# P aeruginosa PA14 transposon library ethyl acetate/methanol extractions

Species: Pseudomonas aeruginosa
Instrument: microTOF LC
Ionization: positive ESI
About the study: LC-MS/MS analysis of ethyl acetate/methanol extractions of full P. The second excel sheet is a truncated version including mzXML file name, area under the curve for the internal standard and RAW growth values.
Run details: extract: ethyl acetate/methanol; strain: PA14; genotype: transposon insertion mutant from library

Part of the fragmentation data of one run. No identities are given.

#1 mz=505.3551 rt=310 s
69.073: 43
83.087: 22
85.033: 20
93.072: 26
95.088: 26
97.067: 38
101.063: 14
107.089: 59
109.106: 42
111.089: 34
115.078: 23
132.973: 15
135.119: 312
136.122: 37
153.131: 999
154.135: 108
155.136: 22
171.140: 555
172.143: 55
189.151: 31
308.858: 18
503.369: 16

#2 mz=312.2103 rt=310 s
128.975: 137
130.062: 137
133.054: 156
146.063: 804
147.071: 347
149.024: 144
159.069: 500
170.101: 164
174.062: 484
175.064: 999
185.083: 195
186.058: 406
188.073: 897
198.101: 152
199.063: 308
200.076: 312
202.086: 207
209.089: 180
212.071: 180
226.087: 312
230.131: 191
263.127: 195

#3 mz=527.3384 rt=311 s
116.991: 27
124.996: 27
134.994: 33
169.050: 83
187.060: 134
211.132: 461
212.132: 33
245.035: 37
273.131: 27
289.110: 35
313.140: 28
329.157: 33
339.177: 30
357.190: 999
358.199: 97
381.159: 36
381.262: 852
382.266: 186
409.181: 29
411.210: 38
416.245: 34
433.932: 29

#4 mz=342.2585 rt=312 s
146.061: 103
158.064: 198
159.071: 999
160.075: 93
162.064: 94
163.061: 150
172.079: 418
173.083: 126
174.062: 119
175.061: 203
183.072: 93
184.074: 132
186.091: 144
188.067: 112
197.086: 94
198.092: 240
210.096: 104
216.105: 112
226.127: 129
252.147: 103
324.233: 210
340.232: 663

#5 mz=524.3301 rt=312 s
71.051: 81
120.051: 91
136.124: 75
143.003: 86
153.132: 204
171.144: 231
182.997: 86
185.015: 86
187.054: 89
203.092: 102
211.130: 849
245.120: 89
269.231: 81
309.194: 86
337.122: 83
357.190: 999
381.265: 953
397.298: 78
409.176: 118
415.257: 99
452.204: 83
507.284: 113

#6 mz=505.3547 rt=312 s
67.060: 16
79.057: 20
83.085: 12
85.031: 14
93.071: 30
95.088: 41
97.075: 20
107.089: 95
109.104: 18
110.105: 20
111.118: 62
112.120: 17
115.079: 12
135.120: 243
136.121: 23
143.103: 14
153.130: 999
154.045: 12
154.135: 78
171.142: 640
172.144: 63
189.149: 17

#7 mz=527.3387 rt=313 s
98.985: 50
169.048: 104
179.145: 41
187.061: 173
188.075: 43
209.094: 50
211.134: 424
212.146: 97
222.111: 44
246.044: 61
258.151: 44
263.120: 45
287.107: 49
335.134: 56
340.124: 56
357.188: 862
358.195: 258
359.188: 77
381.264: 999
382.269: 173
392.169: 43
401.488: 48

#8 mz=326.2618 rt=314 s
109.111: 22
144.053: 29
159.072: 303
160.076: 149
168.086: 55
172.079: 540
173.082: 196
175.070: 29
183.074: 99
184.077: 330
185.079: 142
186.095: 177
190.033: 21
198.093: 283
199.099: 93
200.109: 33
226.120: 27
249.062: 22
254.147: 26
281.114: 22
308.241: 23
324.237: 999

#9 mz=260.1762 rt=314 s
117.060: 112
133.053: 122
147.070: 390
158.068: 107
162.059: 244
175.063: 999
176.074: 122
186.058: 132
188.073: 263
189.078: 234
198.100: 146
202.091: 112
210.072: 132
258.156: 117
258.232: 97

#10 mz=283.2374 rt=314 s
83.091: 76
104.051: 57
114.966: 78
119.082: 83
144.042: 50
146.065: 107
157.068: 63
160.037: 89
161.031: 102
173.106: 76
175.066: 524
186.059: 999
188.074: 230
201.085: 91
202.085: 94
203.137: 65
247.134: 76
266.185: 63

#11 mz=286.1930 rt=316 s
133.050: 43
145.038: 37
146.067: 115
147.068: 57
151.118: 39
158.062: 64
159.069: 79
172.076: 107
174.057: 174
175.065: 937
176.071: 62
177.081: 43
184.076: 47
186.058: 999
187.069: 39
188.074: 310
189.083: 89
196.158: 63
200.078: 85
201.079: 113
202.092: 67
229.138: 52

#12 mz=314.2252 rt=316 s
118.069: 154
118.978: 111
130.071: 126
133.042: 93
146.062: 267
147.072: 254
153.036: 143
159.067: 118
170.092: 133
174.054: 519
175.067: 999
186.064: 247
187.061: 171
188.074: 493
189.075: 219
199.061: 121
203.092: 143
221.102: 113
227.098: 154
245.108: 292
263.120: 111
312.207: 322

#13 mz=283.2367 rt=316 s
117.060: 98
124.043: 98
137.038: 86
146.064: 118
150.031: 145
151.017: 110
159.063: 106
171.025: 74
174.055: 86
175.067: 125
186.058: 999
188.075: 408
189.079: 145
201.072: 153
202.085: 114
212.101: 137
247.140: 98

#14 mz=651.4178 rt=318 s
83.051: 98
97.066: 54
101.056: 88
111.043: 169
111.121: 127
111.959: 49
135.116: 193
153.052: 64
153.129: 859
157.068: 51
171.075: 120
171.141: 999
189.152: 98
201.081: 83
213.077: 100
239.090: 142
257.103: 69
342.255: 54
355.277: 54
359.277: 61
610.465: 86
649.423: 100

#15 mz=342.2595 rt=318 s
120.044: 127
128.051: 136
146.064: 136
153.131: 127
156.087: 132
158.066: 259
159.072: 999
160.079: 150
161.088: 141
161.987: 177
170.068: 172
172.080: 949
173.079: 350
175.060: 209
176.063: 195
183.071: 132
186.091: 182
188.073: 132
200.108: 513
280.175: 150
324.225: 218
325.237: 218

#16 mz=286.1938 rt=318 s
130.071: 127
143.027: 63
143.080: 69
146.060: 322
147.069: 190
158.060: 108
172.077: 66
174.061: 150
175.071: 461
176.073: 116
183.074: 71
186.058: 999
187.065: 182
188.075: 546
189.071: 129
198.101: 71
200.079: 208
202.086: 84
216.124: 66
227.117: 121
258.198: 79
284.330: 148

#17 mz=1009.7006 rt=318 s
85.031: 14
129.059: 17
135.119: 68
147.068: 24
153.056: 15
153.131: 547
154.132: 32
171.142: 999
172.145: 103
189.152: 332
190.157: 27
201.080: 15
239.096: 82
257.104: 34
275.116: 34
293.127: 100
294.129: 16
323.263: 23
341.272: 85
342.275: 21
359.282: 146
360.286: 27

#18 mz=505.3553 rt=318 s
69.073: 17
81.071: 15
83.086: 16
93.071: 30
95.087: 41
97.067: 39
101.056: 10
107.090: 35
109.103: 17
111.120: 55
135.120: 260
136.123: 33
153.131: 999
154.133: 80
171.141: 430
172.143: 34
189.151: 14

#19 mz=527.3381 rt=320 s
85.029: 63
128.838: 47
169.050: 90
179.026: 52
183.108: 46
187.057: 84
191.026: 53
211.133: 783
212.135: 182
221.105: 43
229.144: 44
263.045: 63
263.117: 92
305.127: 47
350.153: 50
357.192: 947
358.195: 180
359.189: 48
374.290: 48
381.264: 999
382.269: 226
397.221: 44

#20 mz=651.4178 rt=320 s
97.098: 88
135.120: 97
147.056: 100
153.056: 52
153.130: 999
154.131: 140
171.058: 82
171.141: 484
172.143: 58
181.156: 67
244.168: 64
261.166: 100
293.123: 64
342.243: 73
412.249: 61
434.144: 104

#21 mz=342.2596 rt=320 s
115.062: 89
147.071: 98
158.068: 216
159.069: 999
162.061: 91
172.076: 693
173.092: 163
174.055: 118
175.064: 229
176.074: 227
184.080: 120
186.092: 225
188.077: 452
196.078: 123
198.094: 188
201.117: 93
202.075: 84
230.118: 114
240.144: 107
244.133: 148
245.135: 98
324.242: 177

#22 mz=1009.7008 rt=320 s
111.051: 25
129.060: 30
135.119: 66
136.123: 22
153.052: 31
153.130: 690
154.132: 68
171.073: 22
171.140: 999
172.144: 199
189.151: 415
201.082: 46
239.096: 69
257.108: 32
275.114: 30
293.125: 95
294.130: 32
323.261: 54
341.272: 163
342.277: 47
359.281: 135
360.283: 37

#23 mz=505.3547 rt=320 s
69.070: 22
83.053: 10
93.069: 34
95.089: 17
97.067: 52
99.080: 10
107.087: 27
109.103: 29
111.115: 74
115.075: 29
125.139: 10
135.118: 219
136.125: 28
153.130: 999
153.952: 10
154.132: 60
163.151: 19
171.140: 321
172.145: 27
181.158: 18
189.157: 16

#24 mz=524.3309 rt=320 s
69.074: 134
85.031: 117
125.139: 87
129.062: 74
153.134: 196
154.134: 84
169.063: 77
171.141: 253
187.062: 94
203.028: 72
211.133: 501
245.109: 74
263.137: 82
284.179: 67
287.119: 77
341.159: 69
357.196: 441
358.197: 77
381.263: 999
382.261: 121
433.241: 67
440.221: 69

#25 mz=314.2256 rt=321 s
110.978: 69
121.066: 81
132.048: 79
146.067: 243
149.026: 76
159.074: 99
167.071: 81
170.099: 153
172.077: 192
174.055: 143
175.065: 999
176.074: 153
186.059: 136
188.079: 331
189.074: 130
202.094: 118
209.088: 79
211.850: 74
226.119: 72
245.112: 130
295.069: 86
312.215: 213

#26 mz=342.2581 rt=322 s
158.061: 175
159.071: 999
160.075: 191
162.061: 161
172.079: 841
173.085: 136
175.065: 249
176.077: 132
183.070: 118
185.082: 92
186.088: 110
188.069: 239
189.086: 88
198.097: 144
199.098: 147
202.090: 80
230.126: 104
242.159: 110
244.138: 110
254.153: 88
324.236: 353
325.238: 96

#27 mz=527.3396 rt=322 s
135.119: 147
169.046: 134
172.084: 106
187.067: 124
211.012: 138
211.135: 534
212.135: 106
227.097: 124
239.094: 110
244.167: 143
272.124: 124
294.204: 106
298.197: 129
301.098: 110
329.155: 110
357.195: 999
359.179: 120
381.263: 912
382.267: 341
383.262: 152
411.200: 110
509.333: 157

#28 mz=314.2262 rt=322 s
128.050: 73
134.062: 59
146.067: 243
147.069: 259
159.069: 123
170.100: 295
172.084: 54
174.056: 186
175.065: 999
176.067: 142
185.085: 197
186.057: 203
188.074: 599
189.078: 63
198.093: 157
199.065: 86
200.060: 65
202.082: 126
228.085: 61
272.202: 59
296.205: 78
312.214: 149

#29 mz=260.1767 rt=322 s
105.074: 109
146.058: 196
147.068: 361
159.055: 100
162.067: 109
170.067: 96
172.076: 173
174.055: 105
175.066: 999
176.073: 228
186.061: 155
188.077: 274
200.071: 155
201.116: 119
258.228: 100

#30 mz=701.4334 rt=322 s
85.031: 119
125.024: 113
149.072: 147
169.046: 205
181.164: 165
187.062: 138
201.080: 123
203.019: 113
239.154: 141
315.107: 999
333.126: 135
357.210: 135
380.169: 104
391.171: 116
399.205: 107
409.294: 757
410.295: 484
471.267: 113
503.251: 215
504.266: 138
531.267: 141
555.362: 126

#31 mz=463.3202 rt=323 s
129.054: 699
174.956: 999
199.088: 699
276.177: 833
288.189: 966
358.237: 666

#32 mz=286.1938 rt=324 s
79.057: 63
105.068: 66
133.064: 72
146.062: 253
147.072: 171
160.070: 59
172.076: 61
174.055: 260
175.066: 965
177.074: 76
181.079: 74
186.057: 999
187.061: 203
188.071: 241
189.080: 346
198.106: 118
200.070: 209
201.091: 66
202.087: 95
235.140: 66
258.146: 65
284.340: 87

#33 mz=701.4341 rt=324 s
169.049: 89
211.131: 134
239.161: 79
245.035: 88
315.109: 801
316.108: 77
333.117: 123
357.182: 106
385.198: 47
391.273: 67
409.172: 71
409.293: 999
410.311: 107
433.175: 39
434.290: 46
503.245: 225
504.250: 84
531.288: 70
537.199: 62
555.354: 176
556.355: 67
557.342: 49

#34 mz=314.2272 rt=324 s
118.055: 189
146.061: 317
148.070: 209
154.063: 209
159.069: 540
161.047: 209
173.089: 216
174.062: 270
175.064: 945
176.069: 324
184.084: 189
185.011: 209
186.057: 803
188.072: 999
189.077: 418
192.825: 297
198.100: 209
199.064: 358
200.076: 270
202.090: 277
216.117: 196
312.227: 317

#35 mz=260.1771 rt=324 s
119.068: 241
146.063: 671
147.066: 423
148.070: 201
159.071: 154
162.060: 241
174.064: 127
175.066: 999
176.066: 181
186.056: 188
187.057: 181
188.070: 168
190.082: 141
200.106: 181
214.157: 188
232.168: 168
258.152: 235

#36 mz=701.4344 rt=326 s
83.050: 109
185.019: 86
211.133: 164
212.135: 66
239.167: 111
245.105: 68
263.046: 127
269.189: 103
315.106: 999
316.118: 314
333.118: 330
336.139: 70
357.196: 142
409.294: 895
410.290: 261
411.294: 172
479.801: 68
503.242: 437
504.248: 222
531.280: 109
555.352: 556
556.357: 137

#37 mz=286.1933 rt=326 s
120.051: 71
146.062: 157
147.070: 183
158.068: 52
159.071: 156
174.057: 132
175.066: 767
175.868: 54
176.074: 107
184.087: 60
186.059: 999
187.063: 80
188.071: 297
189.078: 90
190.077: 56
191.156: 58
192.069: 49
198.089: 65
199.097: 52
201.077: 174
202.088: 199
272.240: 78

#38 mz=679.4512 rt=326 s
83.051: 70
85.031: 126
129.061: 77
135.120: 356
147.065: 125
153.056: 123
153.130: 952
163.150: 681
164.153: 133
171.071: 79
171.141: 805
172.143: 108
181.162: 737
182.165: 104
189.150: 114
199.171: 999
200.175: 164
217.184: 87
239.092: 190
257.103: 90
275.117: 64
293.124: 97

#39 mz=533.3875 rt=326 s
81.081: 79
85.066: 95
97.066: 200
119.089: 90
123.122: 90
135.120: 306
137.135: 258
139.158: 87
153.128: 999
154.132: 113
161.132: 343
163.148: 134
169.088: 92
171.141: 633
172.143: 208
179.148: 105
181.161: 266
199.175: 97
273.209: 79
353.273: 87
370.244: 90
491.389: 84

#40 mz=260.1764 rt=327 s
120.079: 149
146.061: 138
147.064: 436
159.067: 138
174.956: 121
175.065: 999
176.070: 178
186.044: 235
187.060: 121
188.078: 144
202.090: 235
214.082: 126
217.077: 115
235.091: 149
245.164: 115
258.156: 149

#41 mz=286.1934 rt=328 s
106.030: 39
130.067: 48
142.067: 43
146.062: 181
147.069: 136
155.077: 40
158.063: 55
162.051: 64
174.055: 61
175.064: 999
176.070: 149
183.065: 43
186.055: 791
186.129: 65
187.063: 112
188.071: 415
189.075: 122
201.083: 65
214.091: 39
227.155: 39
244.135: 40
270.188: 48

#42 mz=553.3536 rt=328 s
121.030: 50
143.003: 50
163.148: 45
169.046: 120
187.062: 113
202.112: 52
211.133: 360
219.129: 47
244.171: 59
273.113: 59
286.191: 70
297.174: 63
357.191: 999
358.192: 132
383.218: 71
384.227: 49
385.225: 92
407.275: 633
408.283: 197
409.291: 111
441.256: 61
456.292: 49

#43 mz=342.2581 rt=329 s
93.070: 275
159.068: 362
174.059: 200
175.065: 999
184.080: 400
186.032: 462
198.093: 949
200.105: 287
214.129: 325
219.176: 262
224.253: 300
235.256: 312
254.167: 275
270.183: 362
276.156: 262
282.279: 374
322.353: 300
325.232: 350
340.256: 924

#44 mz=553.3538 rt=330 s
85.031: 68
186.092: 88
197.079: 91
203.019: 68
203.110: 176
211.136: 820
212.140: 63
237.147: 244
239.176: 123
289.110: 86
313.151: 73
313.715: 101
357.189: 629
358.201: 91
359.179: 91
383.195: 86
392.194: 65
407.277: 999
408.281: 302
409.289: 393
410.295: 128
443.262: 70

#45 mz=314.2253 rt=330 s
147.076: 122
170.991: 144
172.077: 558
174.055: 126
175.063: 999
176.063: 192
180.085: 131
186.061: 580
187.056: 183
188.072: 458
189.076: 196
201.077: 201
202.094: 140
203.092: 144
212.110: 148
230.742: 148
244.167: 113
245.075: 118
271.809: 118
296.352: 179
297.339: 118
312.201: 153

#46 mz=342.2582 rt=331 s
146.071: 406
158.060: 558
159.063: 488
171.133: 488
172.068: 337
175.063: 314
183.065: 383
184.084: 511
185.089: 476
187.054: 395
188.069: 999
189.081: 952
198.100: 360
201.089: 290
202.092: 627
214.122: 476
226.118: 337
272.167: 360
284.168: 314
312.204: 430
335.158: 302
340.241: 604

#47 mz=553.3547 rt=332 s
71.048: 119
179.000: 105
211.133: 973
219.148: 93
229.144: 125
237.152: 131
261.114: 96
264.037: 96
286.181: 116
305.127: 90
315.162: 116
330.182: 93
357.190: 999
358.194: 299
383.203: 102
407.277: 793
408.278: 317
409.295: 491
410.284: 163
419.280: 90
424.674: 119
511.080: 125

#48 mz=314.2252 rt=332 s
72.083: 135
104.051: 135
118.062: 126
135.068: 121
137.038: 131
146.062: 756
147.071: 341
156.079: 126
159.063: 168
159.200: 117
160.044: 117
174.047: 149
175.064: 532
176.072: 345
184.078: 238
186.058: 999
187.062: 243
188.072: 807
200.133: 126
202.087: 420
296.329: 243
312.196: 149

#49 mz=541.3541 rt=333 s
169.051: 115
187.061: 158
196.087: 122
211.130: 340
225.148: 336
239.174: 126
245.040: 126
260.172: 178
261.107: 166
261.217: 150
283.266: 241
284.168: 111
313.112: 142
314.223: 130
316.204: 115
337.180: 130
340.321: 138
357.182: 284
358.189: 205
395.281: 999
474.886: 158
539.357: 142

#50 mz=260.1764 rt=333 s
131.061: 147
147.071: 246
159.063: 115
162.059: 105
171.124: 131
172.076: 152
175.065: 999
176.066: 298
179.077: 178
188.074: 288
189.082: 246
196.006: 183
201.081: 120
203.065: 141
209.094: 105
245.105: 110
258.146: 115

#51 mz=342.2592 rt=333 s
69.069: 250
132.055: 312
146.057: 241
168.086: 223
172.076: 232
175.064: 999
176.079: 241
184.076: 794
186.061: 375
188.075: 312
189.079: 339
198.111: 339
199.084: 214
213.080: 232
214.094: 642
225.113: 241
242.120: 241
254.147: 241
283.191: 268
302.139: 223
314.235: 330
340.240: 616

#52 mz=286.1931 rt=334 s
95.080: 54
116.055: 50
146.063: 94
147.072: 150
158.068: 91
159.068: 59
172.079: 64
174.059: 70
175.065: 705
182.066: 50
184.067: 46
186.058: 999
188.072: 339
189.084: 72
196.078: 51
198.092: 83
200.075: 163
202.089: 184
205.105: 51
216.120: 46
226.139: 46
235.120: 62

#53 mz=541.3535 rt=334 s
85.031: 91
140.991: 138
158.999: 91
188.075: 108
211.137: 986
225.147: 233
283.266: 236
284.179: 98
288.201: 98
309.199: 91
313.095: 98
314.190: 108
341.159: 98
343.173: 108
357.187: 314
358.187: 91
366.342: 91
371.220: 290
395.280: 999
396.281: 172
411.215: 115
539.357: 169

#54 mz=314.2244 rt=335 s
85.031: 105
93.058: 117
132.041: 140
146.061: 105
147.056: 144
160.078: 105
162.076: 93
172.043: 113
174.055: 136
175.066: 999
176.071: 222
186.058: 451
187.080: 93
188.073: 350
189.078: 233
195.008: 89
200.074: 93
209.122: 93
226.090: 89
258.167: 101
300.105: 101
312.193: 303

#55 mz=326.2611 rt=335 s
82.077: 170
107.050: 161
154.067: 133
157.052: 133
159.075: 999
172.079: 350
175.066: 204
179.086: 166
184.080: 511
185.080: 251
186.097: 426
186.218: 151
191.024: 128
198.100: 218
199.105: 161
222.054: 123
245.125: 147
246.114: 137
270.183: 147
281.136: 133
287.120: 133
324.245: 313

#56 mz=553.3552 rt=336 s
103.039: 37
127.035: 38
159.002: 42
169.050: 53
182.997: 46
185.046: 36
187.061: 60
203.029: 36
210.100: 52
211.133: 647
212.134: 92
226.129: 35
229.144: 40
313.127: 40
330.102: 36
357.190: 913
358.195: 77
359.196: 39
407.278: 999
408.281: 204
409.294: 101
532.335: 36

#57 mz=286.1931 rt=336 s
132.048: 43
146.063: 47
147.076: 59
157.092: 43
158.068: 54
159.075: 93
174.057: 74
175.064: 834
176.069: 139
184.076: 52
186.058: 999
187.060: 73
188.075: 255
189.078: 136
192.074: 62
193.153: 62
198.088: 93
201.074: 55
202.087: 313
213.114: 59
224.073: 57
270.131: 44

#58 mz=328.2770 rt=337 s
98.017: 95
157.028: 106
159.070: 580
160.073: 152
165.994: 109
167.789: 72
168.078: 103
172.079: 161
177.011: 83
184.076: 299
185.090: 132
186.085: 299
186.227: 98
199.076: 86
203.035: 75
204.111: 100
205.096: 92
221.115: 106
228.146: 89
250.170: 77
271.127: 109
326.249: 999

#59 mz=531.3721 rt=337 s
81.070: 87
93.071: 41
95.088: 140
97.068: 60
101.060: 44
105.071: 48
107.085: 51
111.114: 77
119.089: 47
121.103: 46
133.106: 64
135.120: 280
137.134: 335
153.131: 999
155.145: 70
161.136: 361
163.150: 149
171.141: 427
179.145: 319
181.158: 153
189.153: 55
197.154: 62

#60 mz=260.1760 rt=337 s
107.090: 182
128.065: 145
134.055: 176
144.080: 127
158.060: 218
159.075: 133
175.066: 999
176.071: 163
188.077: 357
189.073: 115
202.094: 145
204.102: 157
245.115: 145
258.147: 163

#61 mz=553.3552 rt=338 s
85.031: 167
163.149: 110
169.050: 183
187.067: 156
203.101: 80
211.133: 889
219.139: 99
229.147: 174
237.146: 110
286.181: 236
313.099: 394
350.654: 80
357.188: 999
358.192: 174
378.283: 94
384.196: 103
385.219: 259
407.277: 884
408.279: 181
409.289: 837
410.306: 135
441.332: 89

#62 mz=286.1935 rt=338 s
118.062: 71
133.053: 146
141.044: 85
147.069: 111
160.078: 67
162.060: 65
172.073: 105
174.061: 128
175.065: 999
176.065: 83
177.076: 83
184.076: 136
185.028: 67
186.058: 944
187.065: 227
188.073: 215
189.078: 134
190.073: 71
198.098: 81
202.088: 95
214.111: 65
217.124: 87

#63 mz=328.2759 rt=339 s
83.085: 54
145.053: 54
159.072: 251
160.073: 45
172.081: 104
174.055: 64
184.077: 352
185.081: 158
186.090: 89
187.097: 60
198.100: 49
203.096: 76
213.109: 51
222.986: 44
245.115: 51
256.163: 60
259.089: 47
263.120: 94
270.173: 49
271.092: 49
314.088: 53
326.248: 999
